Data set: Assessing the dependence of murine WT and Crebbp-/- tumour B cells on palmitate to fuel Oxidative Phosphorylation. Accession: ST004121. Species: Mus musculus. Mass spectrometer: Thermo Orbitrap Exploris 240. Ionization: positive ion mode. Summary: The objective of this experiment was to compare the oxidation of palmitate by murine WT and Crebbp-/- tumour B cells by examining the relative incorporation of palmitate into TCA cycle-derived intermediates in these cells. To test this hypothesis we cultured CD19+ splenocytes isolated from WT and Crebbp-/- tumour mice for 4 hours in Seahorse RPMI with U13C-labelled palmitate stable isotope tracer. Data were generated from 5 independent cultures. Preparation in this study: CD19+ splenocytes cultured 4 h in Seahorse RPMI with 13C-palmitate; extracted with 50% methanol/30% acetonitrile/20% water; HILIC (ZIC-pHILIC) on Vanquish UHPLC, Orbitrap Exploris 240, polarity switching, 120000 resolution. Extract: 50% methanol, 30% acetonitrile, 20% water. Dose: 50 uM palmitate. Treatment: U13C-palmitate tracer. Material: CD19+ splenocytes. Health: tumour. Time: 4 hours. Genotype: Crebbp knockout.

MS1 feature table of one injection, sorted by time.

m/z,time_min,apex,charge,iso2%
406.691,16.36,2.3e5,-,-
354.036,16.36,1.0e5,-,-
406.202,16.36,7.0e4,-,-
445.667,16.36,6.7e4,-,-
186.912,16.37,8.2e4,-,-
550.709,16.37,6.8e4,-,-
194.118,16.41,1.0e6,-,-
202.922,16.42,1.6e5,-,-
96.957,16.42,1.4e5,-,-
658.248,16.42,8.8e4,-,-
104.071,16.44,1.2e6,-,-
600.284,16.44,1.6e5,1,-
263.146,16.46,1.9e5,-,-
146.081,16.46,5.9e4,-,-
194.085,16.47,1.1e6,-,-
118.086,16.47,6.5e5,-,-
212.089,16.47,3.9e5,-,-
657.256,16.47,1.5e5,-,-
296.052,16.47,1.4e5,-,-
503.230,16.47,6.0e4,-,-
102.055,16.49,6.1e5,-,-
339.621,16.49,1.8e5,2,-
212.138,16.49,8.8e4,-,-
218.949,16.54,8.1e4,-,-
104.071,16.55,1.1e6,-,-
194.118,16.55,1.0e6,-,-
142.948,16.55,9.9e4,-,-
327.008,16.55,6.2e4,-,-
467.147,16.55,5.7e4,-,-
162.929,16.57,1.4e5,-,-
186.124,16.59,4.6e5,-,-
77.070,16.59,7.3e4,-,-
656.253,16.60,5.5e5,-,-
98.071,16.60,1.1e5,-,-
235.077,16.62,6.0e4,-,-
212.088,16.67,3.8e5,-,-
194.118,16.68,1.1e6,-,-
118.086,16.68,5.6e5,-,-
212.109,16.68,5.8e4,-,-
186.124,16.70,4.4e5,-,-
120.972,16.72,5.5e4,-,-
226.180,16.73,5.9e4,-,-
198.124,16.75,1.2e5,-,-
100.078,16.75,6.8e4,-,-
407.193,16.77,5.9e4,-,-
511.733,16.80,2.2e5,2,-
578.274,16.80,9.4e4,1,-
212.089,16.82,3.8e5,-,-
187.108,16.82,8.7e4,-,-
194.118,16.83,1.1e6,-,-
92.071,16.83,7.6e4,-,-
137.984,16.83,6.6e4,-,-
212.099,16.86,8.9e5,-,-
212.103,16.86,3.7e5,-,-
374.904,16.86,7.1e4,-,-
144.066,16.86,6.3e4,-,-
113.071,16.88,1.9e5,-,-
212.052,16.90,9.5e4,-,-
502.728,16.91,1.2e5,-,-
397.686,16.91,8.7e4,-,-
104.071,16.93,1.2e6,1,-
194.118,16.93,1.0e6,-,-
118.086,16.93,5.7e5,-,-
186.124,16.93,4.4e5,-,-
446.169,16.93,2.3e5,-,-
129.066,16.93,7.0e4,-,-
236.073,16.95,2.7e5,-,-
296.926,16.95,9.9e4,-,-
143.040,16.95,6.1e4,-,-
212.090,16.96,4.0e5,-,-
405.200,16.96,3.0e5,-,-
216.066,16.96,9.0e4,-,-
217.950,16.96,6.3e4,-,-
175.133,16.96,5.6e4,-,-
194.118,16.98,1.0e6,-,-
397.184,16.99,2.1e5,-,-
343.165,16.99,1.2e5,-,-
212.089,17.01,4.3e5,-,-
235.080,17.01,4.2e5,-,-
100.039,17.01,5.5e4,-,-
212.111,17.03,6.8e4,-,-
450.011,17.03,6.4e4,-,-
212.088,17.06,4.5e5,-,-
120.066,17.06,6.9e4,-,-
235.077,17.06,5.6e4,-,-
406.189,17.08,6.4e5,-,-
425.179,17.08,9.6e4,-,-
210.112,17.09,8.0e4,-,-
447.161,17.11,1.5e5,-,-
212.114,17.17,5.8e4,-,-
118.086,17.19,6.2e5,-,-
424.187,17.19,1.6e5,-,-
190.107,17.19,1.4e5,-,-
244.118,17.19,5.9e4,-,-
297.960,17.21,5.8e4,-,-
231.134,17.22,1.4e5,-,-
336.181,17.24,6.5e4,-,-
315.159,17.27,2.3e5,-,-
582.273,17.27,1.2e5,-,-
139.018,17.29,1.8e5,-,-
388.197,17.29,6.1e4,-,-
176.092,17.29,5.4e4,-,-
195.088,17.32,1.3e5,-,-
380.174,17.34,5.7e4,-,-
212.088,17.35,4.9e5,-,-
125.038,17.35,5.7e4,-,-
193.095,17.37,9.5e4,-,-
102.055,17.40,6.8e5,-,-
290.123,17.40,1.4e5,1,-
126.055,17.40,7.5e4,-,-
198.001,17.40,7.4e4,-,-
232.118,17.40,5.9e4,-,-
194.118,17.44,1.1e6,-,-
423.183,17.44,1.1e6,-,-
213.095,17.44,5.9e5,-,-
213.092,17.44,2.1e5,-,-
323.175,17.44,1.7e5,-,-
616.288,17.45,5.8e4,-,-
428.276,17.45,5.5e4,-,-
215.103,17.47,7.6e4,-,-
351.938,17.49,7.5e4,-,-
236.081,17.50,6.1e4,-,-
273.960,17.52,1.1e5,-,-
212.078,17.52,8.6e4,-,-
301.147,17.52,8.0e4,-,-
233.968,17.52,6.9e4,-,-
194.118,17.53,1.0e6,-,-
214.099,17.53,5.7e5,-,-
292.142,17.53,9.6e4,-,-
220.133,17.57,5.7e4,-,-
171.149,17.58,2.7e5,-,-
382.201,17.58,1.7e5,-,-
291.640,17.60,3.3e5,-,-
257.153,17.60,7.8e4,-,-
104.071,17.62,1.1e6,-,-
186.124,17.62,4.4e5,-,-
212.089,17.63,6.0e5,-,-
300.645,17.63,3.0e5,-,-
123.040,17.63,2.5e5,-,-
239.139,17.67,5.5e5,-,-
197.017,17.67,8.8e4,-,-
196.080,17.68,7.8e4,-,-
118.086,17.70,5.5e5,-,-
175.133,17.70,7.3e4,-,-
270.148,17.70,6.8e4,-,-
212.107,17.77,1.2e5,-,-
95.061,17.78,1.2e6,-,-
212.089,17.80,5.2e5,-,-
118.086,17.80,5.1e5,-,-
101.079,17.81,4.1e5,-,-
218.984,17.81,5.8e4,-,-
95.061,17.83,1.1e6,-,-
215.094,17.86,2.6e5,-,-
212.136,17.88,8.0e4,-,-
169.086,17.88,5.6e4,-,-
212.110,17.90,6.7e4,-,-
186.124,17.93,4.4e5,-,-
212.052,17.95,9.6e4,-,-
97.991,17.96,3.2e5,-,-
271.144,18.01,4.5e5,1,-
601.287,18.01,5.5e4,-,-
118.086,18.03,5.2e5,-,-
212.088,18.03,4.6e5,-,-
212.111,18.03,6.4e4,-,-
84.044,18.05,1.2e5,-,-
119.040,18.05,1.1e5,-,-
212.139,18.05,9.2e4,-,-
122.006,18.06,8.7e4,-,-
254.064,18.06,5.6e4,-,-
212.078,18.13,5.8e4,-,-
215.094,18.14,2.3e5,-,-
102.055,18.18,7.2e5,-,-
186.124,18.18,4.2e5,-,-
104.071,18.19,9.7e5,-,-
212.138,18.19,8.1e4,-,-
212.089,18.23,4.5e5,-,-
212.108,18.26,9.2e4,-,-
212.110,18.27,5.5e4,-,-
98.071,18.29,9.6e4,-,-
462.147,18.29,8.5e4,-,-
103.087,18.29,6.3e4,-,-
212.053,18.31,6.7e4,-,-
174.001,18.32,6.2e4,-,-
115.123,18.34,9.3e4,-,-
203.007,18.40,5.4e4,-,-
95.061,18.42,7.3e5,-,-
175.133,18.45,5.6e4,-,-
118.086,18.50,3.4e5,-,-
102.055,18.53,6.8e5,-,-
97.991,18.53,3.0e5,-,-
186.124,18.53,2.8e5,-,-
139.018,18.53,1.6e5,-,-
175.133,18.53,5.5e4,-,-
175.133,18.58,6.2e4,-,-
100.074,18.62,6.0e4,-,-
186.124,18.63,2.5e5,-,-
94.065,18.63,8.6e4,-,-
194.085,18.65,7.2e5,-,-
123.040,18.65,2.4e5,-,-
102.055,18.78,7.1e5,-,-
186.124,18.85,2.1e5,-,-
123.040,18.90,2.3e5,-,-
171.113,18.91,1.1e6,-,-
202.078,18.93,1.2e6,-,-
280.121,18.98,2.3e5,1,-
112.087,19.00,5.4e5,-,-
108.058,19.00,5.6e4,-,-
559.236,19.01,6.8e4,-,-
291.069,19.06,1.6e5,-,-
202.922,19.06,1.2e5,-,-
356.006,19.06,9.3e4,-,-
275.091,19.08,1.1e5,-,-
194.085,19.10,1.1e6,-,-
118.086,19.10,4.4e5,-,-
406.189,19.10,4.0e5,2,-
271.227,19.10,8.3e4,-,-
323.175,19.10,7.3e4,-,-
242.158,19.10,5.5e4,-,-
236.073,19.11,3.0e5,-,-
511.733,19.11,1.5e5,2,-
397.184,19.11,1.5e5,2,-
274.057,19.11,1.0e5,-,-
502.728,19.11,9.4e4,-,-
92.071,19.11,7.3e4,-,-
125.071,19.11,6.4e4,-,-
656.253,19.13,2.0e5,1,-
461.139,19.13,1.6e5,-,-
198.124,19.13,8.9e4,-,-
385.224,19.13,5.6e4,-,-
104.071,19.14,1.1e6,-,-
212.086,19.14,2.3e5,-,-
215.094,19.16,2.4e5,-,-
290.035,19.16,1.9e5,-,-
315.159,19.16,1.7e5,-,-
343.164,19.16,1.2e5,-,-
193.095,19.16,1.2e5,-,-
550.709,19.16,6.6e4,-,-
425.179,19.16,5.6e4,-,-
250.051,19.18,9.9e5,1,7
166.975,19.18,1.3e5,-,-
214.102,19.18,9.9e4,-,-
299.258,19.18,9.1e4,-,-
156.077,19.18,5.6e4,-,-
104.071,19.19,1.2e6,-,-
194.118,19.19,9.5e5,-,-
353.207,19.19,4.2e5,-,-
366.211,19.19,1.7e5,-,-
199.169,19.19,1.5e5,-,-
222.113,19.19,1.4e5,-,-
304.248,19.19,9.0e4,-,-
340.123,19.19,6.9e4,-,-
329.205,19.19,6.7e4,-,-
284.197,19.19,6.6e4,-,-
445.667,19.19,6.5e4,-,-
113.084,19.19,5.6e4,-,-
406.222,19.21,2.5e5,-,-
370.234,19.21,2.4e5,-,-
570.458,19.21,1.6e5,-,-
421.174,19.21,1.6e5,-,-
256.227,19.21,1.5e5,-,-
428.276,19.21,1.3e5,-,-
452.395,19.21,1.3e5,-,-
316.188,19.21,1.2e5,-,-
286.201,19.21,1.2e5,-,-
329.211,19.21,1.2e5,-,-
468.390,19.21,1.0e5,-,-
163.133,19.21,9.7e4,-,-
231.134,19.21,9.5e4,-,-
256.264,19.21,8.8e4,-,-
281.248,19.21,8.3e4,-,-
512.416,19.21,7.8e4,-,-
540.447,19.21,7.7e4,-,-
492.324,19.21,7.5e4,-,-
556.442,19.21,7.5e4,-,-
600.469,19.21,7.4e4,-,-
114.055,19.21,6.8e4,-,-
257.153,19.21,6.7e4,-,-
345.181,19.21,6.1e4,-,-
428.205,19.21,6.0e4,-,-
353.342,19.21,5.9e4,-,-
293.222,19.21,5.5e4,-,-
338.342,19.22,1.3e6,1,4
327.008,19.22,7.1e5,1,102
391.284,19.22,6.4e5,1,-
212.090,19.22,3.7e5,-,-
279.159,19.22,3.6e5,-,-
336.326,19.22,3.0e5,1,-
297.160,19.22,2.7e5,1,-
438.379,19.22,2.7e5,1,-
163.075,19.22,2.6e5,-,-
331.002,19.22,2.5e5,-,-
350.327,19.22,2.3e5,-,-
298.274,19.22,2.3e5,-,-
312.326,19.22,2.2e5,1,-
255.232,19.22,2.1e5,-,-
241.216,19.22,2.0e5,-,-
360.181,19.22,1.9e5,-,-
227.200,19.22,1.8e5,1,-
283.263,19.22,1.8e5,-,-
278.212,19.22,1.7e5,-,-
482.405,19.22,1.7e5,1,-
526.432,19.22,1.5e5,1,-
236.201,19.22,1.5e5,-,-
408.368,19.22,1.5e5,-,-
284.295,19.22,1.5e5,-,-
128.082,19.22,1.5e5,-,-
616.288,19.22,1.4e5,1,-
352.321,19.22,1.4e5,-,-
364.342,19.22,1.4e5,-,-
296.052,19.22,1.4e5,-,-
313.191,19.22,1.3e5,-,-
496.421,19.22,1.3e5,1,-
255.196,19.22,1.3e5,-,-
297.279,19.22,1.2e5,-,-
424.363,19.22,1.2e5,-,-
297.242,19.22,1.1e5,-,-
280.263,19.22,1.1e5,-,-
285.185,19.22,1.1e5,-,-
213.185,19.22,1.1e5,-,-
308.197,19.22,1.1e5,-,-
314.269,19.22,1.1e5,-,-
330.218,19.22,1.1e5,-,-
388.212,19.22,1.0e5,-,-
249.185,19.22,1.0e5,-,-
311.294,19.22,9.9e4,-,-
420.319,19.22,9.6e4,-,-
213.149,19.22,9.4e4,-,-
380.337,19.22,9.4e4,-,-
222.149,19.22,9.4e4,-,-
286.274,19.22,8.8e4,-,-
272.258,19.22,8.7e4,-,-
272.222,19.22,8.5e4,-,-
306.300,19.22,8.4e4,-,-
251.201,19.22,8.1e4,-,-
267.232,19.22,8.1e4,-,-
420.332,19.22,7.7e4,-,-
311.164,19.22,7.6e4,-,-
175.148,19.22,7.3e4,-,-
259.190,19.22,7.1e4,-,-
279.232,19.22,7.0e4,-,-
216.196,19.22,6.8e4,-,-
282.279,19.22,6.8e4,-,-
252.049,19.22,6.5e4,-,-
223.096,19.22,6.5e4,-,-
350.306,19.22,6.5e4,-,-
554.176,19.22,6.4e4,-,-
285.242,19.22,6.4e4,-,-
227.128,19.22,6.2e4,-,-
301.180,19.22,6.2e4,-,-
361.228,19.22,6.0e4,-,-
242.211,19.22,5.9e4,-,-
249.123,19.22,5.5e4,-,-
325.274,19.22,5.4e4,-,-
365.207,19.24,6.9e5,-,-
610.184,19.24,5.6e5,1,32
401.248,19.24,4.0e5,1,-
243.149,19.24,3.8e5,1,-
328.202,19.24,3.2e5,-,-
257.165,19.24,2.9e5,1,-
371.316,19.24,2.6e5,1,-
316.285,19.24,2.6e5,1,-
332.149,19.24,2.5e5,1,-
343.154,19.24,2.5e5,1,-
208.170,19.24,2.5e5,-,-
394.353,19.24,2.5e5,1,-
331.202,19.24,2.5e5,1,-
269.248,19.24,2.3e5,1,-
372.347,19.24,2.2e5,1,-
261.160,19.24,2.2e5,-,-
342.218,19.24,1.7e5,-,-
220.169,19.24,1.5e5,-,-
211.169,19.24,1.5e5,-,-
149.023,19.24,1.4e5,-,-
250.178,19.24,1.3e5,-,-
388.342,19.24,1.2e5,-,-
237.185,19.24,1.2e5,-,-
243.207,19.24,1.2e5,-,-
358.163,19.24,1.1e5,-,-
317.186,19.24,1.1e5,-,-
300.290,19.24,1.0e5,-,-
283.227,19.24,1.0e5,-,-
421.234,19.24,9.9e4,-,-
330.264,19.24,9.7e4,-,-
177.055,19.24,9.5e4,-,-
180.102,19.24,9.2e4,-,-
232.170,19.24,9.1e4,-,-
663.454,19.24,8.9e4,-,-
318.170,19.24,8.3e4,-,-
288.253,19.24,8.2e4,-,-
197.154,19.24,8.0e4,-,-
239.201,19.24,8.0e4,-,-
336.311,19.24,7.3e4,-,-
311.258,19.24,7.1e4,-,-
294.206,19.24,6.7e4,-,-
289.274,19.24,6.7e4,-,-
283.165,19.24,6.7e4,-,-
223.144,19.24,6.4e4,-,-
152.047,19.24,6.4e4,-,-
265.216,19.24,6.0e4,-,-
300.253,19.24,6.0e4,-,-
